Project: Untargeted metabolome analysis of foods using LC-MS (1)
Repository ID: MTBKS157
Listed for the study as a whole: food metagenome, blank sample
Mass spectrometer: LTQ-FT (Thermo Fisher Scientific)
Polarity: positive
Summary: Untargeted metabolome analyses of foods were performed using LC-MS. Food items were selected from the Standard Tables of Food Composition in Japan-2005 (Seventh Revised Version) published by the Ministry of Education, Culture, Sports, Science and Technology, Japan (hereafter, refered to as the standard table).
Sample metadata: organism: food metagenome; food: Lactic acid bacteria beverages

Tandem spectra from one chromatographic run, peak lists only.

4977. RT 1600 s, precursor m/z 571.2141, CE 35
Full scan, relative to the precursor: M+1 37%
{"mz_array": [243.262, 247.129, 325.235, 391.267, 399.826, 475.528, 497.679, 511.033, 517.586, 521.442, 533.012, 535.271, 544.379, 553.262], "intensity_array": [4, 8, 24, 6, 3, 5, 3, 5, 6, 5, 3, 100, 3, 71]}

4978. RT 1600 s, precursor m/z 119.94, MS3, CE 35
{"mz_array": [91.028, 92.306, 93.031, 103.080], "intensity_array": [10, 30, 100, 38]}

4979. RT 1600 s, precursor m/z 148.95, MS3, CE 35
{"mz_array": [131.074], "intensity_array": [100]}

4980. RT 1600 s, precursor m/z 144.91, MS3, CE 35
{"mz_array": [85.011, 116.960, 127.026], "intensity_array": [60, 13, 100]}

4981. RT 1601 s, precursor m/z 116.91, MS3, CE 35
{"mz_array": [68.871, 98.836], "intensity_array": [19, 100]}

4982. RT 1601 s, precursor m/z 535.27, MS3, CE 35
{"mz_array": [229.854, 307.224, 309.003, 325.280, 355.434, 373.229, 403.105, 517.234], "intensity_array": [4, 10, 10, 100, 15, 8, 10, 7]}

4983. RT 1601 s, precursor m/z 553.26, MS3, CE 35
{"mz_array": [325.156, 329.244, 355.031, 391.021, 391.727, 517.091, 535.347], "intensity_array": [26, 22, 20, 20, 18, 15, 100]}

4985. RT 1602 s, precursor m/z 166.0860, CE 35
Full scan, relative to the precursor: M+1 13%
{"mz_array": [119.945, 148.994], "intensity_array": [100, 8]}

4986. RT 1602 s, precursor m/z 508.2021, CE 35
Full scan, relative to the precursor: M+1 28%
{"mz_array": [162.994, 166.051, 325.082, 343.092, 403.324, 426.024, 448.177, 454.470, 458.252, 463.689, 489.812, 495.858, 496.681, 499.886], "intensity_array": [5, 100, 10, 6, 14, 7, 28, 7, 8, 12, 8, 29, 9, 9]}

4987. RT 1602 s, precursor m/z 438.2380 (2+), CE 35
{"mz_array": [227.017, 322.823, 357.297, 396.266, 397.008, 402.364, 411.419, 420.336, 429.353, 430.595, 631.442, 649.413, 650.562, 762.470], "intensity_array": [8, 3, 7, 34, 9, 4, 52, 77, 100, 5, 11, 19, 5, 3]}

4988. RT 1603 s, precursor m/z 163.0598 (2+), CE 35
{"mz_array": [85.098, 90.697, 96.818, 98.851, 102.926, 107.042, 114.958, 116.994, 126.901, 134.381, 135.038, 144.969], "intensity_array": [3, 3, 14, 3, 3, 2, 13, 35, 8, 6, 9, 100]}

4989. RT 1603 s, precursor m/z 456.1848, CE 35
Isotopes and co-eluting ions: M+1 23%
{"mz_array": [291.189, 292.085, 294.936, 397.187, 403.262, 412.071, 425.279, 430.464, 438.528, 439.279, 445.438, 449.031, 453.408], "intensity_array": [65, 100, 6, 13, 17, 23, 15, 12, 61, 29, 4, 8, 6]}

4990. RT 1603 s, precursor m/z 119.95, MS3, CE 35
{"mz_array": [91.003, 93.040, 102.882], "intensity_array": [12, 100, 40]}

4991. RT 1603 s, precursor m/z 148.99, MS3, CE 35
{"mz_array": [130.926], "intensity_array": [100]}

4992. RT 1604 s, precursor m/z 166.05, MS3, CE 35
{"mz_array": [120.006, 147.895, 149.050], "intensity_array": [100, 3, 10]}

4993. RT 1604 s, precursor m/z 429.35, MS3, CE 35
{"mz_array": [199.027, 227.087, 245.137, 317.512, 357.341, 362.393, 393.469, 396.395, 402.255, 411.300, 411.907, 412.559, 420.625, 427.464], "intensity_array": [16, 45, 8, 12, 10, 14, 10, 73, 3, 68, 31, 4, 100, 2]}

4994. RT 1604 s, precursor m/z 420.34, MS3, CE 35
{"mz_array": [317.479, 334.187, 396.406, 397.576, 402.571, 411.351, 412.162], "intensity_array": [4, 3, 31, 4, 22, 100, 6]}

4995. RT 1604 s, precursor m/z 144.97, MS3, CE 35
{"mz_array": [84.991, 87.068, 99.110, 108.941, 126.611, 127.254], "intensity_array": [76, 23, 100, 26, 52, 38]}

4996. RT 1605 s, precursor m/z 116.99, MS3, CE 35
{"mz_array": [69.066, 70.978, 98.828], "intensity_array": [9, 27, 100]}

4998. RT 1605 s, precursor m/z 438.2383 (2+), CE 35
{"mz_array": [226.935, 357.419, 396.284, 397.031, 411.393, 412.629, 420.424, 429.376, 430.935, 449.429, 595.378, 631.329, 649.384, 650.368], "intensity_array": [8, 8, 32, 4, 48, 2, 87, 100, 3, 2, 6, 12, 26, 6]}

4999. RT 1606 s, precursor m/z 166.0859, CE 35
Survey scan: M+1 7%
{"mz_array": [119.942, 148.043, 148.887], "intensity_array": [100, 3, 8]}

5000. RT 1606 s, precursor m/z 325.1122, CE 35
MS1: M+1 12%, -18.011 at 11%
{"mz_array": [127.033, 144.977, 162.877, 212.232, 229.031, 241.057, 247.059, 253.040, 259.139, 268.157, 269.248, 271.082, 289.102, 307.074], "intensity_array": [6, 6, 18, 7, 6, 6, 14, 7, 5, 86, 100, 14, 71, 42]}

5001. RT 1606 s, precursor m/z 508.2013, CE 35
{"mz_array": [162.877, 166.097, 229.890, 288.799, 304.352, 324.935, 343.151, 403.434, 426.146, 441.461, 448.361, 490.331, 495.929, 498.655], "intensity_array": [14, 100, 5, 5, 5, 8, 6, 29, 16, 6, 6, 17, 18, 15]}

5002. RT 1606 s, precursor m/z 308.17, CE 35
{"mz_array": [195.068, 291.213, 302.133], "intensity_array": [100, 26, 3]}

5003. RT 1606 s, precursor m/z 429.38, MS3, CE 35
{"mz_array": [199.246, 227.122, 245.166, 357.298, 363.255, 396.380, 396.988, 402.372, 411.410, 420.345], "intensity_array": [2, 23, 6, 17, 8, 100, 8, 7, 88, 63]}

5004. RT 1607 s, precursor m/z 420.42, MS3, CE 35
{"mz_array": [265.113, 294.126, 317.319, 341.421, 388.352, 396.496, 399.991, 402.279, 403.095, 406.300, 411.292, 411.954, 414.376], "intensity_array": [2, 3, 11, 2, 6, 41, 5, 14, 3, 10, 100, 2, 3]}

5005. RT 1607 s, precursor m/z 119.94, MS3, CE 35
{"mz_array": [62.208, 91.105, 92.932, 103.058], "intensity_array": [15, 14, 100, 27]}

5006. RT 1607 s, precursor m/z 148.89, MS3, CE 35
{"mz_array": [73.143, 130.998], "intensity_array": [5, 100]}

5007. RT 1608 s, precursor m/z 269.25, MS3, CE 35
{"mz_array": [213.168], "intensity_array": [100]}

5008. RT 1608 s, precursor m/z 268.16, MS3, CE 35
{"mz_array": [146.115, 212.079, 252.226], "intensity_array": [5, 100, 10]}
